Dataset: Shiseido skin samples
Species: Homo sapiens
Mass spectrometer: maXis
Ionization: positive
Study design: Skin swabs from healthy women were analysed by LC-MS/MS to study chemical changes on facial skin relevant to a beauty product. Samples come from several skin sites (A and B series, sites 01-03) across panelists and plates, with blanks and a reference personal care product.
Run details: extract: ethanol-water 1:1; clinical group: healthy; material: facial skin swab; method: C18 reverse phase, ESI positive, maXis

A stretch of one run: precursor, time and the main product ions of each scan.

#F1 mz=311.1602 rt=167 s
311.1613	999
207.0515	250
309.1945	244
302.1973	220
292.9333	215
252.0821	202
168.9202	171
287.9298	169
309.2185	162
193.0647	158
231.0735	151
309.1572	149
298.0586	145
133.0835	143
242.9177	90

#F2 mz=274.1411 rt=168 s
135.1171	999
157.0579	972
236.9513	963
145.1124	955
139.0933	875
257.2528	814
263.1043	805
252.9132	716
219.0809	707
258.1627	689
89.0633	680
193.0553	672
117.0893	575
152.0449	469
233.1062	248
231.0411	115

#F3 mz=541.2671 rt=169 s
541.2673	999
539.2488	284
507.4961	177
435.4247	155
153.9809	131
478.3238	99
345.9128	97
194.9456	94
419.8461	94
441.9884	94
481.2701	92
248.9334	90
499.0062	87
516.5009	86
275.1105	85
428.8466	83
502.7961	82
374.8281	80
539.3806	73
524.7791	72
377.8699	69
295.0260	68
524.8469	68
216.1018	65
357.1357	65
415.9071	65
395.4783	61
526.2831	61

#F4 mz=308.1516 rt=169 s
308.1489	999
123.1164	301
189.0838	269
216.1344	238
250.1165	204
205.1170	184
124.1204	183
287.0611	181
167.0611	161
288.9302	161
273.1367	156
304.7859	149
233.8949	145
161.0641	141
265.1685	136
202.1070	127
225.0701	127
118.0863	122
231.0129	100
251.0785	98
181.0495	95
291.0228	86
260.1039	79

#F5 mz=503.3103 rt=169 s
503.3164	999
133.0851	787
177.1120	504
448.1645	495
177.1547	457
444.2834	438
327.8565	396
341.2312	396
412.1809	382
87.0436	377
291.1270	372
329.1293	363
356.0551	358
435.7955	344
460.7698	339
283.0841	335
352.8826	306
286.0690	269
350.0875	264
390.8810	254
501.3062	184
498.9837	179
459.2894	170
470.8141	155
248.8721	85
388.8841	80
304.9897	75

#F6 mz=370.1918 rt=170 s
161.0609	999
323.9282	969
349.0816	781
348.1490	766
368.1826	759
195.1188	714
306.1746	668
186.2257	601
261.0892	578
202.1045	571
332.8861	556
168.0738	533
175.1479	533
195.1724	503
330.9565	436
264.8897	301
306.0463	293
297.8775	210
338.9906	113

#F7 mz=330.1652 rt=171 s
330.1619	999
308.1511	99
307.1063	47
198.0798	44
322.1829	41
233.0644	39
251.0782	31
311.1916	27
269.1526	27
317.1579	26
255.1241	25
182.0880	25
264.1181	25
281.0894	25
296.9304	24
277.0907	24
89.0577	23
233.1098	23
177.1198	23
328.0990	23
299.9065	22
283.1757	22
303.1848	21
217.1140	21
311.9383	21
183.0771	20
315.1091	19
189.0388	18

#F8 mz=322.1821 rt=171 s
296.9474	999
240.0977	978
300.1606	978
195.1230	928
197.0297	917
265.1309	877
214.9276	795
309.9681	785
274.1245	765
89.0588	744
263.0886	734
278.1546	724
283.2576	713
163.0303	683
261.1329	652
170.1160	632
277.1029	581
217.1104	561
189.0449	500
314.0204	387
287.1524	336
287.9584	214
259.9304	183

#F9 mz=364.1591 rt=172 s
341.1558	999
341.6577	426
342.1559	260
266.1062	242
259.0810	218
197.0769	210
319.2136	198
331.1882	196
274.3431	194
314.1070	186
319.1371	182
233.0697	170
326.8862	170
221.0722	168
319.9139	166
318.8735	162
251.0777	160
345.0870	154
263.0756	144
336.2090	144
327.8797	142
302.1382	136
217.0500	134
281.1186	104
341.3160	104
318.1106	102
307.0982	82
341.8156	68

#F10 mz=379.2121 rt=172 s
379.2076	999
260.1167	471
216.1196	279
277.0050	243
202.1075	238
272.1544	228
349.2243	216
358.8901	189
356.9737	177
99.0409	170
308.8361	167
159.0621	164
203.0577	160
124.1172	159
194.1266	159
291.1404	155
250.1666	152
260.1435	137
359.3443	132
216.1607	127
229.1222	123
283.8854	122
263.0822	106
203.1048	95
363.1853	78
365.0608	66
360.1669	56
377.2543	29

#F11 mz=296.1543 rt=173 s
296.1525	999
216.1249	133
202.1065	132
159.0654	99
102.0895	79
203.0561	43
95.0896	32
124.1236	32
203.1054	32
279.9016	32
237.0643	30
293.0436	30
241.0658	27
271.1280	27
246.1551	26
181.0462	25
228.1232	25
219.0791	20
276.2661	19
286.1593	16
193.0595	15

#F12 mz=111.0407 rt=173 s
98.5129	999
99.5321	500
81.5239	443
98.4889	355
102.3496	206
88.0822	83
96.0057	79
98.5855	74
100.8493	48

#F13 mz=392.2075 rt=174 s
392.2074	999
336.8854	472
329.8878	468
358.3972	439
349.1938	391
136.0061	361
293.1205	354
312.9481	354
361.0660	339
345.2296	336
373.8590	328
360.8814	291
350.0082	284
351.1016	280
366.3235	265
328.1716	262
153.0598	254
302.9876	247
374.8814	236
256.8825	217
363.2381	214
344.1744	210
370.1966	203
371.1508	199
189.0358	192
196.1125	192
389.1610	192
149.0247	181

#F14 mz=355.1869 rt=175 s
355.1844	999
133.0835	53
353.1809	31
345.2109	29
317.8880	29
206.0940	26
346.2237	26
331.2154	25
349.1818	25
353.6826	25
153.1026	24
297.9679	24
272.8864	23
350.1949	23
291.1184	22
352.6804	22
217.1055	22
248.9473	22
264.0301	22
330.2140	21
318.1541	21
353.2979	21
189.0541	21
320.9074	20
337.1937	20
305.1758	20
269.1668	20
288.9219	19

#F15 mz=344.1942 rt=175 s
266.8626	999
131.0714	964
159.0830	919
260.8377	910
272.8862	831
133.0840	778
260.1123	778
232.1292	681
134.0891	654
191.0699	557
123.1137	548
291.0370	521
108.0869	451
84.0956	389
305.1537	362
279.0760	318
342.3076	292
298.2091	248

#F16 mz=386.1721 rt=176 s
363.1717	999
352.8748	321
277.0958	255
251.0733	214
359.2432	203
375.1068	180
350.8567	179
143.1062	168
247.1408	163
384.2001	161
219.0559	153
201.0480	147
346.1735	147
340.9755	145
364.1704	123
310.1319	121
189.0438	113
242.1103	110
279.0979	107
308.8981	107
254.8982	105
327.2004	105
177.1103	104
333.1181	99
309.8797	97
370.9927	88
368.8867	85
294.0738	83

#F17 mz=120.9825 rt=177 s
84.9603	999
120.9790	357
102.9695	188
97.0095	176

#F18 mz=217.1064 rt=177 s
217.1040	999
105.0315	113
199.0050	102
97.9870	84
198.9560	82
215.0200	80

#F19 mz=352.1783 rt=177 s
352.1776	999
202.1128	408
277.1052	371
245.1486	362
264.1139	334
278.0936	334
308.9383	316
102.0918	303
255.1162	276
305.3793	276
334.7310	233
284.1886	230
314.2079	224
167.0209	221
332.3895	221
344.1829	215
349.1916	199
145.0793	196
335.7668	190
89.0572	172
296.1119	129
350.6583	120
292.8874	110
196.0805	89
333.4023	61

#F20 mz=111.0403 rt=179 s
99.5335	999
90.5250	619
99.5146	328
108.5352	313
98.5141	276
79.0223	222
97.5251	197
107.5199	188

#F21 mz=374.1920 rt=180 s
374.1904	999
87.0433	175
273.8940	150
352.1702	147
282.8618	134
189.0773	132
188.1101	131
331.2120	131
89.0623	112
277.0963	112
307.1021	109
348.8867	104
350.1867	104
349.1344	92
317.1613	89
328.1222	85
133.0819	72
273.1299	72
294.0925	69
181.1096	67
302.8716	65
349.1911	62
369.2341	62
263.0761	45
337.2668	34
324.9950	19
361.1880	16
337.0196	15

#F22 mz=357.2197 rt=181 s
159.0648	999
216.1256	585
250.1545	452
123.1159	357
202.1034	316
143.0927	241
204.0828	220
250.7341	195
124.1201	159
115.0370	157
347.9521	141
218.1312	138
271.0300	122
81.0319	121
204.1258	119
89.0622	115
337.9013	114
133.0858	113
137.0669	111
246.1371	101
99.1113	99
246.1919	99
299.2105	99
291.1934	95
355.2759	94
268.8877	93
228.1249	92
321.8837	92

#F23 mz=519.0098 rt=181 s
507.5041	999
498.4991	526
508.0082	421
517.2477	421
498.9925	383
513.2032	365
439.3025	353
452.5044	353
454.9352	328
216.1253	315
502.8622	306
278.1074	281
398.8227	275
475.7971	272
342.9151	266
417.7870	266
516.5031	263
293.0233	254
303.8733	254
159.0296	238
229.9149	238
249.8990	229
427.8326	213
391.2221	204
480.4727	201
508.4723	201
305.0084	198
501.9757	198

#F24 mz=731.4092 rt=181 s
632.0388	999
335.3286	865
534.7912	814
625.2618	814
522.8476	772
437.8453	747
493.1625	697
426.8424	588
712.4399	588
137.0243	554
387.7917	554
534.6675	512
659.6710	462
486.3493	411
660.2397	394
448.7555	302
510.2615	168

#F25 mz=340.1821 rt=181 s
340.1786	999
338.1729	38
221.1394	32
193.0600	24
308.1623	22
294.1471	20
240.0918	20
296.9113	19
306.0786	19
324.2390	18
329.6864	17
133.0879	15
283.1700	15
247.9483	15
337.6707	15
89.0551	15
131.0788	14
267.0780	14
337.1695	14
294.9249	13
320.8908	13
250.9695	12
267.8524	12
317.9163	12
206.0440	11
320.9740	11

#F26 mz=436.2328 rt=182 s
436.2381	999
285.1354	330
390.1398	330
329.0077	308
125.0667	301
398.8950	291
373.4078	272
433.7123	270
331.1035	260
305.1525	255
434.7140	236
319.1116	221
377.8586	217
133.0790	214
133.0943	209
254.9101	197
421.4098	195
424.0443	190
290.1898	185
366.8762	183
358.9408	176
350.8718	169
304.0562	166
390.8477	166
413.3702	123
337.0974	116
333.1604	101

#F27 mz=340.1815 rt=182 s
340.1773	999
331.4043	54
289.1077	46
297.0971	42
329.6810	40
338.0946	39
329.9132	37
310.9183	37
302.8910	36
176.0727	36
316.1598	36
338.6686	35
298.2008	33
310.3879	32
224.9154	30
315.1066	30
317.6599	29
134.0875	28
235.0454	28
320.1763	28
284.8812	28
292.8925	27
294.9222	26
104.0183	19
281.1356	19
300.9183	19
317.1619	18
202.1045	15

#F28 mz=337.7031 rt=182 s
89.0596	999
315.1616	895
210.1163	669
133.0875	511
196.0845	474
177.1155	467
277.1291	457
297.2408	451
178.0840	441
278.1143	437
293.1372	390
183.0829	383
324.0907	367
254.1395	363
166.0894	357
90.0634	353
173.0751	333
175.0942	333
218.1062	330
291.8959	326
321.1123	313
329.6793	309
320.8913	303
309.9618	289
231.9314	286
157.1172	279
188.0987	279
243.1290	273

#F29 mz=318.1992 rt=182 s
133.0849	999
177.1130	968
297.0978	389
89.0609	368
276.9149	358
124.0786	342
283.1794	311
272.8965	301
297.0038	273
164.1021	261
225.8870	254
315.1180	235
224.8982	233
269.9237	228
167.0766	223
308.9127	209
151.0932	180
306.9240	161
284.1673	157
285.0630	152
243.0311	145
271.1518	130
102.0657	83
142.0202	71
178.1105	66
239.1389	64

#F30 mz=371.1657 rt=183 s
348.6642	999
348.1621	845
233.0711	497
369.2247	308
251.0824	252
337.6750	247
253.8887	236
329.9784	233
341.8649	231
320.3849	224
347.8698	219
360.2563	219
350.1532	215
311.2475	205
207.0554	203
210.1720	201
103.0765	196
346.0671	194
303.1100	191
360.9776	187
349.6549	166
327.0467	152
349.1742	142
234.0643	135
355.8888	135
278.0968	131
272.8824	107
347.7874	98
